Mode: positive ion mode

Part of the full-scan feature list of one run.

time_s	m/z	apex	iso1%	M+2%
990	700.569	2.8e1	-	-
990	601.536	2.5e1	-	-
990	614.189	1.9e1	-	-
990	661.664	1.9e1	-	-
990	640.223	1.3e1	-	-
990	557.587	9.5e0	-	-
991	626.208	3.9e1	-	-
991	615.555	3.9e1	-	-
991	506.469	2.2e1	-	-
991	631.128	1.2e1	-	-
991	618.603	5.1e1	-	-
991	538.541	4.4e1	-	-
991	651.648	2.8e1	-	-
991	629.582	2.7e1	-	-
991	547.503	2.0e1	-	-
991	542.578	1.8e1	-	-
991	702.567	1.8e1	-	-
992	662.659	4.0e1	-	-
992	562.534	3.9e1	-	-
992	146.985	3.8e1	-	-
992	670.625	3.1e1	-	-
992	589.544	2.8e1	-	-
992	722.646	2.7e1	-	-
992	714.681	2.2e1	-	-
992	532.484	2.1e1	-	-
992	105.957	1.7e1	-	-
992	341.275	1.4e1	-	-
992	553.559	3.8e1	-	-
992	401.294	3.7e1	27	-
992	560.522	3.7e1	-	-
992	702.692	2.8e1	-	-
992	533.491	1.9e1	-	-
993	630.598	3.9e1	-	-
993	593.585	3.8e1	-	-
993	313.242	3.3e1	-	-
993	586.523	2.9e1	-	-
993	663.678	2.1e1	-	-
993	658.519	1.7e1	-	-
993	526.450	1.6e1	-	-
993	741.663	1.3e1	-	-
993	708.501	1.3e1	-	-
993	136.031	1.0e1	-	-
993	591.575	3.7e1	-	-
993	631.589	3.3e1	-	-
993	697.642	2.1e1	-	-
993	443.341	2.0e1	-	-
993	140.998	1.5e1	-	-
994	650.662	4.7e1	-	-
994	581.580	3.9e1	-	-
994	565.559	3.3e1	-	-
994	570.498	2.5e1	-	-
994	677.667	2.3e1	-	-
994	704.719	2.3e1	-	-
994	545.485	1.5e1	-	-
994	604.583	5.0e1	-	-
994	406.333	4.4e1	-	-
994	595.589	4.0e1	-	-
994	551.539	3.2e1	-	-
994	712.672	1.9e1	-	-
994	734.639	1.2e1	-	-
995	567.565	3.5e1	-	-
995	617.479	2.2e1	-	-
995	506.476	1.7e1	-	-
995	652.653	4.6e1	-	-
995	621.615	3.6e1	-	-
995	597.607	2.9e1	-	-
995	638.668	2.7e1	-	-
995	531.399	2.5e1	-	-
995	429.328	2.2e1	-	-
995	643.592	2.1e1	-	-
995	689.666	2.0e1	-	-
996	658.630	3.9e1	-	-
996	616.589	3.7e1	-	-
996	548.530	3.2e1	-	-
996	631.606	2.5e1	-	-
996	641.580	1.9e1	-	-
996	750.520	1.8e1	-	-
996	528.561	1.2e1	-	-
996	633.621	3.7e1	-	-
996	583.592	2.9e1	-	-
996	603.572	2.9e1	-	-
996	525.521	2.4e1	-	-
996	415.304	1.9e1	-	-
996	102.078	1.5e1	-	-
996	619.459	1.3e1	-	-
996	504.453	1.2e1	-	-
997	664.661	4.3e1	-	-
997	575.534	3.2e1	-	-
997	102.131	2.8e1	-	-
997	627.553	2.2e1	-	-
997	112.089	1.9e1	-	-
997	664.481	1.4e1	-	-
997	457.340	1.3e1	-	-
997	552.550	4.8e1	-	-
997	534.503	3.1e1	-	-
997	540.555	3.1e1	-	-
997	510.501	2.9e1	-	-
997	520.487	1.9e1	-	-
997	557.473	1.8e1	-	-
997	584.608	1.7e1	-	-
998	645.614	2.4e1	-	-
998	487.372	2.1e1	-	-
998	763.539	2.0e1	-	-
998	542.573	1.9e1	-	-
998	519.471	1.7e1	-	-
998	584.482	1.2e1	-	-
999	650.664	3.8e1	-	-
999	704.714	2.3e1	-	-
999	143.965	1.9e1	-	-
999	751.537	1.6e1	-	-
999	726.685	1.6e1	-	-
999	512.526	2.8e1	-	-
999	722.699	2.7e1	-	-
999	443.342	2.2e1	-	-
999	496.488	2.1e1	-	-
999	667.691	1.4e1	-	-
999	139.995	1.4e1	-	-
999	265.963	1.2e1	-	-
1000	436.346	3.7e1	-	-
1000	357.272	3.0e1	-	-
1000	684.652	2.9e1	-	-
1000	688.666	2.7e1	-	-
1000	445.327	2.4e1	-	-
1000	705.517	2.0e1	-	-
1000	484.498	1.9e1	-	-
1000	484.383	1.8e1	-	-
1000	621.411	1.6e1	-	-
1000	102.093	1.5e1	-	-
1000	672.654	3.3e1	-	-
1000	548.519	3.3e1	-	-
1000	690.685	3.1e1	-	-
1000	584.504	1.8e1	-	-
1000	665.454	1.4e1	-	-
1000	149.937	1.3e1	-	-
1000	671.641	1.1e1	-	-
1000	733.554	1.1e1	-	-
1001	576.550	4.3e1	-	-
1001	385.300	3.0e1	-	-
1001	686.665	3.0e1	-	-
1001	689.680	2.3e1	-	-
1001	641.590	1.7e1	-	-
1001	644.604	3.5e1	-	-
1001	621.622	3.3e1	-	-
1001	401.290	3.2e1	-	-
1001	313.235	3.1e1	-	-
1001	656.610	2.5e1	-	-
1001	124.093	1.1e1	-	-
1002	632.607	4.5e1	-	-
1002	601.544	3.2e1	-	-
1002	565.551	3.0e1	-	-
1002	313.241	3.0e1	-	-
1002	600.549	2.5e1	-	-
1002	523.510	2.3e1	-	-
1002	341.278	1.8e1	-	-
1002	520.490	1.6e1	-	-
1002	785.594	1.2e1	-	-
1002	673.543	1.2e1	-	-
1003	618.593	5.1e1	-	-
1003	623.624	3.5e1	-	-
1003	595.596	3.3e1	-	-
1003	589.544	2.7e1	-	-
1003	569.582	2.3e1	-	-
1003	698.670	1.9e1	-	-
1003	508.489	1.8e1	-	-
1003	732.735	1.6e1	-	-
1003	517.459	1.5e1	-	-
1003	715.201	1.2e1	-	-
1003	143.964	1.1e1	-	-
1003	568.592	4.7e1	-	-
1003	588.544	3.9e1	-	-
1003	663.465	2.4e1	-	-
1003	570.610	2.0e1	-	-
1003	452.397	2.0e1	-	-
1003	703.575	1.7e1	-	-
1003	102.089	1.6e1	-	-
1003	528.551	1.5e1	-	-
1004	644.614	3.4e1	-	-
1004	585.504	2.0e1	-	-
1004	335.282	1.4e1	-	-
1004	459.344	1.1e1	-	-
1004	610.638	4.1e1	-	-
1004	522.498	2.8e1	-	-
1004	706.693	2.8e1	-	-
1004	445.330	2.4e1	-	-
1004	496.478	2.3e1	-	-
1004	759.673	1.3e1	-	-
1004	640.677	1.1e1	-	-
1005	593.590	4.6e1	-	-
1005	581.592	3.6e1	-	-
1005	524.519	3.2e1	-	-
1005	146.983	3.1e1	-	-
1005	575.530	3.1e1	-	-
1005	691.498	1.7e1	-	-
1005	527.538	1.3e1	-	-
1005	625.540	1.3e1	-	-
1005	567.560	2.8e1	-	-
1005	436.359	2.7e1	-	-
1005	661.653	2.6e1	-	-
1006	645.618	3.0e1	-	-
1006	443.340	2.3e1	-	-
1006	547.502	2.2e1	-	-
1006	532.480	2.2e1	-	-
1006	170.099	1.5e1	-	-
1006	619.597	3.6e1	-	-
1006	609.602	3.5e1	-	-
1006	445.320	2.5e1	-	-
1006	506.482	2.2e1	-	-
1006	440.367	1.5e1	-	-
1006	504.453	1.4e1	-	-
1007	596.603	4.9e1	-	-
1007	617.582	3.8e1	-	-
1007	534.495	3.0e1	-	-
1007	528.436	1.4e1	-	-
1007	600.536	3.2e1	-	-
1007	587.530	2.9e1	-	-
1007	663.659	2.8e1	-	-
1007	718.717	2.5e1	-	-
1007	535.494	2.2e1	-	-
1007	112.091	2.2e1	-	-
1007	545.481	1.9e1	-	-
1007	215.124	1.3e1	-	-
1007	488.385	1.1e1	-	-
1008	615.543	3.4e1	-	-
1008	647.630	3.3e1	-	-
1008	589.551	3.0e1	-	-
1008	102.129	2.5e1	-	-
1008	694.490	1.6e1	-	-
1008	401.295	3.4e1	-	-
1008	217.110	3.2e1	-	-
1008	682.655	2.7e1	-	-
1008	261.137	2.3e1	-	-
1008	518.483	1.6e1	-	-
1009	182.194	4.4e1	-	-
1009	676.673	4.2e1	-	-
1009	588.547	4.2e1	-	-
1009	338.351	3.7e1	-	-
1009	605.573	3.7e1	-	-
1009	628.591	3.6e1	-	-
1009	406.328	3.4e1	-	-
1009	623.635	3.1e1	-	-
1009	510.503	3.0e1	-	-
1009	496.490	2.1e1	-	-
1009	544.482	2.0e1	-	-
1009	136.027	1.9e1	-	-
1009	528.553	1.9e1	-	-
1009	576.547	4.9e1	-	-
1009	602.566	4.5e1	-	-
1009	605.582	4.3e1	-	-
1009	136.022	1.1e1	-	-
1010	678.686	4.4e1	-	-
1010	591.569	4.3e1	-	-
1010	146.985	3.3e1	-	-
1010	429.327	3.1e1	-	-
1010	313.241	3.0e1	-	-
1010	523.496	2.8e1	-	-
1010	415.299	2.5e1	-	-
1010	443.334	2.5e1	-	-
1010	703.539	2.4e1	-	-
1010	528.417	1.9e1	-	-
1010	564.207	1.8e1	-	-
1010	459.348	1.7e1	-	-
1010	577.380	1.6e1	-	-
1010	553.197	1.4e1	-	-
1010	689.685	1.3e1	-	-
1010	557.103	5.1e1	-	-
1010	621.621	3.5e1	-	-
1010	567.577	3.2e1	-	-
1010	540.164	3.0e1	-	-
1010	519.144	2.6e1	63	-
1010	508.478	2.1e1	-	-
1010	539.541	2.1e1	-	-
1010	505.439	2.0e1	-	-
1010	327.251	1.6e1	-	-
1010	533.378	1.6e1	-	-
1010	583.590	1.6e1	-	-
1010	129.993	1.3e1	-	-
1010	124.093	1.3e1	-	-
1010	580.212	1.1e1	-	-
1010	167.041	1.1e1	-	-
1011	568.580	5.1e1	-	-
1011	548.507	4.1e1	-	-
1011	635.619	3.7e1	-	-
1011	537.515	2.7e1	-	-
1011	586.536	2.4e1	-	-
1011	512.520	2.2e1	-	-
1011	610.634	5.0e1	-	-
1011	577.554	3.4e1	-	-
1011	625.526	2.2e1	-	-
1011	710.658	2.1e1	-	-
1011	691.530	2.0e1	-	-
1011	484.393	2.0e1	-	-
1011	541.555	1.6e1	-	-
1012	630.595	4.9e1	-	-
1012	638.653	4.4e1	-	-
1012	626.574	3.1e1	-	-
1012	547.494	2.2e1	-	-
1012	541.438	1.5e1	-	-
1012	621.612	4.2e1	-	-
1012	554.569	4.1e1	-	-
1012	399.306	2.5e1	-	-
1013	660.645	4.8e1	-	-
1013	357.265	4.2e1	-	-
1013	568.587	4.2e1	-	-
1013	506.472	2.6e1	-	-
1013	668.644	2.6e1	-	-
1013	585.506	2.5e1	-	-
1013	702.708	1.9e1	-	-
1013	653.684	1.6e1	-	-
1013	215.130	1.3e1	-	-
1013	524.520	3.9e1	-	-
1013	637.647	3.8e1	-	-
1013	658.624	3.7e1	-	-
1013	588.556	3.1e1	-	-
1013	670.618	2.5e1	-	-
1013	217.107	2.3e1	-	-
1013	751.537	2.1e1	-	-
1013	507.473	1.8e1	-	-
1014	536.525	4.3e1	-	-
1014	579.565	4.3e1	-	-
1014	629.568	3.8e1	-	-
1014	414.280	2.9e1	-	-
1014	586.525	2.9e1	-	-
1014	570.605	2.3e1	-	-
1014	732.746	2.2e1	-	-
1014	650.656	4.8e1	-	-
1014	664.666	4.6e1	-	-
1014	575.525	3.5e1	-	-
1014	443.331	2.8e1	-	-
1014	561.513	2.7e1	-	-
1014	675.658	2.2e1	-	-
1014	681.632	2.1e1	-	-
1014	102.092	2.0e1	-	-
1014	273.175	1.8e1	-	-
1014	527.536	1.6e1	-	-
1014	528.552	1.5e1	-	-
1015	652.661	4.3e1	-	-
1015	581.582	3.8e1	-	-
1015	615.569	3.2e1	-	-
1015	570.592	1.8e1	-	-
1015	562.533	4.4e1	-	-
1015	609.610	4.0e1	-	-
1015	619.602	3.9e1	-	-
1015	668.624	3.6e1	-	-
1015	614.563	3.5e1	-	-
1015	718.720	2.5e1	-	-
1015	681.616	2.3e1	-	-
1015	671.615	2.2e1	-	-
1015	598.532	2.0e1	-	-
1015	511.501	1.8e1	-	-
1015	473.357	1.7e1	-	-
1015	509.491	1.7e1	-	-
1015	679.452	1.1e1	-	-
1016	633.603	3.4e1	-	-
1016	551.536	3.4e1	-	-
1016	534.497	2.9e1	-	-
1016	598.641	2.2e1	-	-
1016	501.395	2.1e1	-	-
1016	696.646	2.0e1	-	-
1016	514.543	1.3e1	-	-
1016	609.386	9.3e0	-	-
1016	182.193	4.9e1	-	-
1016	576.546	4.5e1	-	-
1016	588.546	4.0e1	-	-
1016	526.527	3.4e1	-	-
1016	726.678	3.0e1	-	-
1016	544.481	1.8e1	-	-
1016	129.995	1.4e1	-	-
1017	553.558	3.5e1	-	-
1017	645.602	3.2e1	-	-
1017	688.669	3.2e1	-	-
1017	572.506	3.1e1	-	-
1017	674.653	3.1e1	-	-
1017	680.714	3.0e1	-	-
1017	414.274	2.9e1	-	-
1017	523.506	2.8e1	-	-
1017	569.593	2.5e1	-	-
1017	528.429	2.1e1	-	-
1017	613.555	2.1e1	-	-
1017	136.027	1.3e1	-	-
1017	644.616	4.2e1	-	-
1017	638.642	4.1e1	-	-
1017	637.654	2.2e1	-	-
1017	498.508	2.0e1	-	-
1017	584.508	1.8e1	-	-
1017	541.570	1.3e1	-	-
1018	590.564	4.5e1	-	-
1018	508.476	2.9e1	-	-
1018	684.639	2.7e1	-	-
1018	443.343	2.7e1	-	-
1018	669.612	2.5e1	-	-
1018	494.463	1.9e1	-	-
1018	536.518	3.8e1	-	-
1018	658.636	3.1e1	-	-
1018	957.583	2.9e1	-	-
1018	661.647	2.3e1	-	-
1018	489.342	2.0e1	-	-
1018	265.974	1.5e1	-	-
1018	504.448	1.4e1	-	-
1019	562.541	4.9e1	-	-
1019	698.664	2.5e1	-	-
